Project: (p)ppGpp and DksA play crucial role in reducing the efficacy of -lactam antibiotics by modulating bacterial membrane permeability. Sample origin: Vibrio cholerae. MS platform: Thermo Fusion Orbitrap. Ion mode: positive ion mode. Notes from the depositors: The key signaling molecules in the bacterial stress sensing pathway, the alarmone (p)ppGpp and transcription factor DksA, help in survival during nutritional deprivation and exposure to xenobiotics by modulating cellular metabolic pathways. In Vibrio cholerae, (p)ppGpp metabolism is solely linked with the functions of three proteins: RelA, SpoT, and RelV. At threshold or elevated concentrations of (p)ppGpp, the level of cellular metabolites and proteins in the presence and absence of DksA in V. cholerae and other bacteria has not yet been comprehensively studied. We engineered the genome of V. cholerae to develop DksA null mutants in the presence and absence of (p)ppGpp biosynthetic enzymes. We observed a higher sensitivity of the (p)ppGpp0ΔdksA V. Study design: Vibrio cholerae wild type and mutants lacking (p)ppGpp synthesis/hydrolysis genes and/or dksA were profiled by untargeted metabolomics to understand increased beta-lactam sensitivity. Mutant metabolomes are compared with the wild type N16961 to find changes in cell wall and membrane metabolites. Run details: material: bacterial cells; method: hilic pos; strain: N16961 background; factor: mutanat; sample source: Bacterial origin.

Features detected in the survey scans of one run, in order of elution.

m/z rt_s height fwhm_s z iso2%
309.2274 405 6.9e3 44 - -
427.3784 405 6.2e3 48 - -
101.0962 405 5.7e3 37 - -
402.6679 405 5.4e3 25 - -
536.6033 405 5.2e3 28 - -
269.2112 405 5.2e3 21 - -
508.0033 405 5.2e3 19 - -
235.1905 405 4.6e3 41 - -
131.1004 407 2.7e4 11 - -
131.5179 407 2.4e4 9 - -
130.7201 407 2.4e4 9 - -
289.2738 407 2.3e4 124 1 -
259.2268 407 1.4e4 121 - -
346.7404 407 1.3e4 32 - -
287.2217 407 1.2e4 62 - -
308.7844 407 1.1e4 34 - -
322.7611 407 1.1e4 32 - -
420.6730 407 1.0e4 30 - -
262.7581 407 9.7e3 30 - -
418.6757 407 9.3e3 30 - -
139.9148 407 8.2e3 27 - -
368.7224 407 6.8e3 21 - -
404.6990 407 5.8e3 19 - -
153.1275 407 5.6e3 42 - -
172.1526 407 5.5e3 41 - -
256.8337 407 5.3e3 19 - -
83.0857 407 4.7e3 34 - -
122.0894 407 4.7e3 28 - -
436.6470 408 7.9e3 32 - -
118.0994 408 7.6e3 7 - -
434.6496 408 6.6e3 27 - -
518.6319 408 5.9e3 30 - -
188.8254 408 5.9e3 19 - -
270.8105 410 2.4e4 34 - -
194.1468 410 1.3e4 81 - -
362.7144 410 1.3e4 34 - -
306.7872 410 1.1e4 34 - -
328.7692 410 8.5e3 30 - -
320.7169 410 7.5e3 19 - -
306.3004 410 6.8e3 53 - -
274.8265 410 6.6e3 25 - -
330.7664 410 6.3e3 28 - -
438.6445 410 5.9e3 23 - -
170.8544 410 5.6e3 23 - -
464.7019 410 5.5e3 27 - -
168.1496 410 5.1e3 7 - -
111.1169 410 4.9e3 18 - -
279.0934 412 4.6e4 361 - -
237.0904 412 2.7e4 9 - -
215.1754 412 2.6e4 9 - -
344.7431 412 1.7e4 34 - -
360.7170 412 1.6e4 32 - -
247.2268 412 1.3e4 98 - -
254.8366 412 8.6e3 34 - -
139.1482 412 8.6e3 113 - -
520.6294 412 6.4e3 23 - -
338.6881 412 6.1e3 27 - -
137.0652 412 5.8e3 25 - -
218.8599 412 5.4e3 28 - -
286.2378 412 5.3e3 21 - -
124.0244 412 4.9e3 14 - -
322.7140 412 4.7e3 14 - -
274.2459 412 4.7e3 12 - -
458.6288 412 4.6e3 23 - -
420.3191 414 1.5e4 92 - -
96.9219 414 1.1e4 37 - -
174.1601 414 8.8e3 28 - -
244.7870 414 7.8e3 19 - -
300.7534 414 7.6e3 21 - -
684.2030 414 6.1e3 44 - -
410.7205 414 5.8e3 14 - -
351.3299 414 5.3e3 14 - -
348.7590 414 4.6e3 21 - -
667.2293 415 5.6e4 7 1 -
103.0755 415 5.1e4 218 - -
689.2113 415 2.6e4 7 - -
113.1074 415 2.3e4 266 - -
129.1023 415 1.9e4 9 - -
779.1176 415 1.8e4 7 - -
229.0586 415 1.6e4 7 - -
234.8339 415 1.5e4 34 - -
267.0144 415 1.2e4 7 - -
282.2217 415 9.9e3 55 - -
264.2534 415 8.8e3 83 - -
283.2245 415 8.4e3 48 - -
302.7506 415 8.0e3 27 - -
276.2534 415 7.5e3 46 - -
251.0406 415 7.3e3 7 - -
334.3034 415 7.3e3 51 - -
246.7841 415 6.5e3 25 - -
104.9924 415 6.2e3 48 - -
129.1388 415 5.7e3 32 - -
152.8883 415 4.9e3 18 - -
128.0707 417 4.1e4 9 - -
293.2880 417 3.4e4 128 - -
308.7665 417 1.7e4 30 - -
297.2173 417 1.4e4 16 - -
382.6989 417 9.5e3 27 - -
226.8208 417 8.7e3 30 - -
408.7229 417 6.3e3 25 - -
215.1254 417 6.0e3 41 - -
123.0918 417 5.4e3 34 - -
249.0635 417 5.1e3 9 - -
282.8397 417 5.1e3 16 - -
75.0554 417 4.6e3 12 - -
117.0911 419 6.3e4 216 - -
273.2425 419 2.3e4 222 - -
149.0234 419 2.2e4 60 - -
371.3157 419 1.7e4 273 1 -
144.9275 419 1.4e4 25 - -
310.7639 419 1.3e4 27 - -
141.1639 419 1.1e4 96 - -
260.7609 419 1.1e4 28 - -
186.8283 419 9.0e3 28 - -
316.7274 419 8.2e3 11 - -
294.7898 419 6.9e3 16 - -
226.1802 419 5.5e3 44 - -
508.6793 419 5.3e3 16 - -
264.7557 419 5.1e3 21 - -
346.0095 419 5.1e3 7 - -
130.0863 419 4.9e3 34 - -
419.3157 421 5.2e4 69 - -
463.1459 421 3.5e4 67 - -
464.1431 421 2.2e4 67 - -
85.1013 421 1.7e4 113 - -
290.8004 421 1.6e4 18 - -
297.2399 421 1.3e4 39 - -
384.6964 421 1.3e4 21 - -
199.1693 421 1.2e4 58 - -
107.0704 421 1.2e4 48 - -
364.7329 421 9.3e3 19 - -
292.7980 421 8.9e3 16 - -
293.1748 421 7.8e3 51 - -
544.6556 421 6.0e3 28 - -
180.1594 421 5.7e3 42 - -
386.6940 421 5.6e3 16 - -
484.6529 421 5.2e3 28 - -
584.6093 421 4.6e3 11 - -
324.7404 422 2.7e4 28 - -
326.7379 422 2.1e4 16 - -
242.7947 422 2.1e4 11 - -
426.6942 422 1.8e4 14 - -
400.6704 422 1.6e4 18 - -
380.7070 422 1.5e4 11 - -
372.7462 422 1.5e4 7 - -
244.7919 422 1.4e4 7 - -
424.6967 422 1.2e4 14 - -
196.9524 422 1.2e4 25 - -
398.6730 422 1.0e4 27 - -
526.6505 422 9.9e3 11 - -
328.7356 422 9.0e3 9 - -
570.6795 422 8.3e3 7 - -
434.7467 422 6.9e3 16 - -
386.7407 422 5.4e3 9 - -
306.7743 424 6.2e4 11 - -
250.8078 424 6.1e4 11 - -
638.7008 424 5.1e4 9 - -
388.7200 424 4.4e4 11 - -
450.7204 424 4.2e4 11 - -
350.7641 424 4.1e4 11 - -
612.6769 424 3.3e4 11 - -
308.7719 424 3.2e4 11 - -
552.6745 424 2.9e4 9 - -
614.6750 424 2.8e4 11 - -
452.7180 424 2.8e4 11 - -
390.7177 424 2.8e4 11 - -
550.6766 424 2.8e4 11 - -
650.6329 424 2.5e4 9 - -
352.7618 424 2.4e4 11 - -
652.6309 424 2.4e4 9 - -
252.8055 424 2.1e4 12 - -
750.5892 424 1.9e4 9 - -
169.0374 424 1.8e4 12 - -
752.5873 424 1.7e4 9 - -
852.5433 424 1.5e4 9 - -
586.6531 424 1.3e4 12 - -
714.6322 424 1.3e4 9 - -
626.6070 424 1.3e4 11 - -
453.1675 424 1.2e4 14 - -
382.7045 424 1.0e4 12 - -
488.6947 424 7.7e3 12 - -
476.7442 426 6.1e4 9 - -
231.0993 426 5.8e4 14 - -
414.7438 426 4.8e4 9 - -
234.8399 426 4.0e4 9 - -
370.7539 426 3.4e4 9 - -
676.6567 426 3.2e4 9 - -
414.2153 426 3.2e4 12 1 -
576.7004 426 3.2e4 9 - -
378.7860 426 2.8e4 9 - -
776.6127 426 2.1e4 9 - -
514.7000 426 2.1e4 9 - -
812.5894 426 1.8e4 9 - -
648.6535 426 1.8e4 9 - -
712.6331 426 1.7e4 9 - -
512.7211 426 1.6e4 9 - -
538.7446 426 1.4e4 9 - -
638.7193 426 1.3e4 7 - -
614.6568 426 1.2e4 9 - -
738.6571 426 1.2e4 9 - -
